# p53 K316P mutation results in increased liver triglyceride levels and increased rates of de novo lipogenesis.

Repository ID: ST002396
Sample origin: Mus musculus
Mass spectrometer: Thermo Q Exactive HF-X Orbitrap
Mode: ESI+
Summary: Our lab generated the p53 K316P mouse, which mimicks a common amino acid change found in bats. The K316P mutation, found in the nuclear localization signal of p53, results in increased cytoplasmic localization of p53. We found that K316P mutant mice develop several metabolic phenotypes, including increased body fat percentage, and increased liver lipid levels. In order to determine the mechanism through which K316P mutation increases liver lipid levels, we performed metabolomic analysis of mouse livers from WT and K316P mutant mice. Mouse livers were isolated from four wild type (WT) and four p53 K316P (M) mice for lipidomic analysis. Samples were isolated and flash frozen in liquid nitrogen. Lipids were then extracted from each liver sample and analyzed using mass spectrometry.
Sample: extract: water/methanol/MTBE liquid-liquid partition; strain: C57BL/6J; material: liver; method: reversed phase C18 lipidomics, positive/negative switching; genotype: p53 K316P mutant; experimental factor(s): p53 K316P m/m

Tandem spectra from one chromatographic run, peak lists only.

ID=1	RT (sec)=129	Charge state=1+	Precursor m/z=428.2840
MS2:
• 53.9395;1%
• 61.0454;1%
• 215.7545;4%
• 236.1306;1%
• 237.2045;1%
• 289.0439;1%
• 325.3261;1%
• 372.2209;2%
• 428.2847;100%

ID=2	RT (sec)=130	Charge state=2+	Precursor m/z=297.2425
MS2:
• 57.0706;39%
• 69.0706;31%
• 81.0704;48%
• 95.0862;34%
• 141.1274;38%
• 153.1277;41%
• 154.1312;36%
• 234.2300;37%
• 262.2246;43%
• 280.2357;100%

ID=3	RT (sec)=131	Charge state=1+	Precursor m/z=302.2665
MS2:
• 302.2669;100%

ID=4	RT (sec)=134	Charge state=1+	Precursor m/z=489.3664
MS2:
• 210.1105;100%
• 238.1421;2%
• 489.3676;25%

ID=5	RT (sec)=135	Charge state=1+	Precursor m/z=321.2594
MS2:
• 60.9715;1%
• 157.1946;1%
• 280.2641;1%
• 321.2590;100%

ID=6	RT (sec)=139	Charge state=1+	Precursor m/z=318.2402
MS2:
• 217.5168;1%
• 318.2404;100%

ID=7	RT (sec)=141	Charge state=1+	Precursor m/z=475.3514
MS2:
• 196.0946;100%
• 475.3506;14%

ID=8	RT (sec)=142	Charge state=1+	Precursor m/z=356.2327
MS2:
• 217.2131;3%
• 320.2561;100%
• 356.2301;3%

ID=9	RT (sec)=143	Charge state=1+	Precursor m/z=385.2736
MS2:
• 67.0549;98%
• 79.0547;100%
• 81.0704;78%
• 91.0547;84%
• 93.0704;97%
• 95.0859;49%
• 105.0703;57%
• 107.0860;46%
• 119.0859;49%
• 131.0855;41%

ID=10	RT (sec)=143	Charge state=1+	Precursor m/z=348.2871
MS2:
• 100.9762;1%
• 136.0618;12%
• 237.9551;1%
• 302.2473;2%
• 348.2874;100%

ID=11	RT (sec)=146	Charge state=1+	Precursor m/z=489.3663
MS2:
• 210.1101;100%
• 489.3658;15%

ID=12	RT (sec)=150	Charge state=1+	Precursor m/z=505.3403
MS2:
• 65.9702;4%
• 141.0924;4%
• 210.1102;57%
• 224.1263;13%
• 225.1300;16%
• 226.0844;59%
• 240.2318;13%
• 305.2101;4%
• 318.2405;8%
• 505.3349;100%
